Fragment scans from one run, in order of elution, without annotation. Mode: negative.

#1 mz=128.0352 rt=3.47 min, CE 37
53.386 16
54.369 16
56.661 16
59.065 15
128.035 100

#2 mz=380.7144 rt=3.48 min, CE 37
126.905 100
380.715 12

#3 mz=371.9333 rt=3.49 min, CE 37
126.905 100

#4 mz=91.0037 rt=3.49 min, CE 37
50.003 100
58.900 46
64.019 82

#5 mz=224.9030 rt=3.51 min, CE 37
51.335 2
51.918 2
58.245 2
61.417 2
68.176 3
72.461 5
108.279 2
126.905 100
207.940 2

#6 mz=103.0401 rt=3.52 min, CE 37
59.014 100
60.682 3
64.601 4
87.421 4
90.750 3
103.040 7

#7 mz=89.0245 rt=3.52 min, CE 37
51.530 8
55.611 10
71.105 22
71.109 21
89.025 100

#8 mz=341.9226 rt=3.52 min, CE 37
126.905 100

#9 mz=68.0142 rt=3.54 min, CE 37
50.003 95
65.999 3
68.014 100

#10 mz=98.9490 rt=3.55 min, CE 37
82.954 5
98.949 100

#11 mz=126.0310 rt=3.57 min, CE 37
50.657 47
53.624 37
54.921 41
61.164 46
65.909 42
72.226 78
85.326 45
119.665 45
126.031 100

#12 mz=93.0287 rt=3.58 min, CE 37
65.014 70
66.012 25
66.018 100
93.029 10

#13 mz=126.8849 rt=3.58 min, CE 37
126.905 100
127.050 1

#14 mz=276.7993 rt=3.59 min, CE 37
126.905 100
276.799 76

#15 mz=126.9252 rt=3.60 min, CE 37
126.905 100
127.049 1

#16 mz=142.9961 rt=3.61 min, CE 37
53.791 6
72.345 8
72.349 8
75.009 100
132.967 6

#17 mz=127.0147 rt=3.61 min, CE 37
126.905 100
127.050 1

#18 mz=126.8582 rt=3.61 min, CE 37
126.905 100
127.051 1

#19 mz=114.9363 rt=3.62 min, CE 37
65.051 3
73.041 14
106.902 3
114.936 100

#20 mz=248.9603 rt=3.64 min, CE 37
98.949 100
112.986 40
126.905 11

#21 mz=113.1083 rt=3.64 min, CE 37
68.996 100
72.312 10
84.991 13

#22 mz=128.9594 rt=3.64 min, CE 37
122.595 100

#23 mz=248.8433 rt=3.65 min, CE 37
98.949 100
112.986 36
126.905 12
248.843 17

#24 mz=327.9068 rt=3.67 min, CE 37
126.905 100

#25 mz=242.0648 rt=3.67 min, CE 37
61.884 17
110.025 100
128.997 37
200.057 21
208.258 18

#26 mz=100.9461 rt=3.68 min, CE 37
57.034 1
71.222 1
84.951 4
100.946 100

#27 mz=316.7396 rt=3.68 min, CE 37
54.995 2
112.986 68
119.909 1
126.905 24
134.851 2
166.065 2
180.974 2
277.260 2
314.229 2
316.740 100

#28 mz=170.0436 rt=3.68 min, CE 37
50.767 3
51.070 4
66.468 4
75.740 4
90.855 4
102.056 100
104.164 4
139.352 4

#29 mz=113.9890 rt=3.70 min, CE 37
52.192 100
64.207 91
85.042 89
91.231 88
102.328 91

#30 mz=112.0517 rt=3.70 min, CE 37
56.577 8
76.516 8
91.184 7
112.052 100

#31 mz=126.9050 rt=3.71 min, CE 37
126.905 100

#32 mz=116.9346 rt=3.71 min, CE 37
63.937 4
73.030 33
90.010 26
110.128 5
116.935 100

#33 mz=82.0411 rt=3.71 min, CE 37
50.368 23
52.393 21
56.939 21
69.482 22
73.245 20
76.762 22
77.800 21
82.041 100

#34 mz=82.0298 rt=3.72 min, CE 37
54.611 17
58.519 18
72.363 32
78.100 18
82.030 100

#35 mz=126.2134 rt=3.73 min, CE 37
60.532 12
70.942 100
112.535 13
126.215 39

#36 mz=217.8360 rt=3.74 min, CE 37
82.891 3
92.053 3
104.993 3
126.905 46
138.176 3
161.938 4
198.044 3
217.836 100

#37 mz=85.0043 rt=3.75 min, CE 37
57.993 9
72.348 1
85.004 100

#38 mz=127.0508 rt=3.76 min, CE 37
126.905 100

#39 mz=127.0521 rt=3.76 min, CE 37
126.905 100

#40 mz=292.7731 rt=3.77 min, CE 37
56.989 4
126.905 100
233.765 4
292.773 43

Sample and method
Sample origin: Mus musculus
MS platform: Thermo Q Exactive Plus Orbitrap
Material: primary hepatocytes
Time: 60 min after glutamine
Genotype: GLS2 knockout
Treatment: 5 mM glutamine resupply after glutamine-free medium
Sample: chromatography: Other; HILICpak VT50 2D column (150 mm x 2.0 mm, 5 µm particle size, Shodex, Japan)
Project: GLS2KO vs WT mouse hepatocytes
Repository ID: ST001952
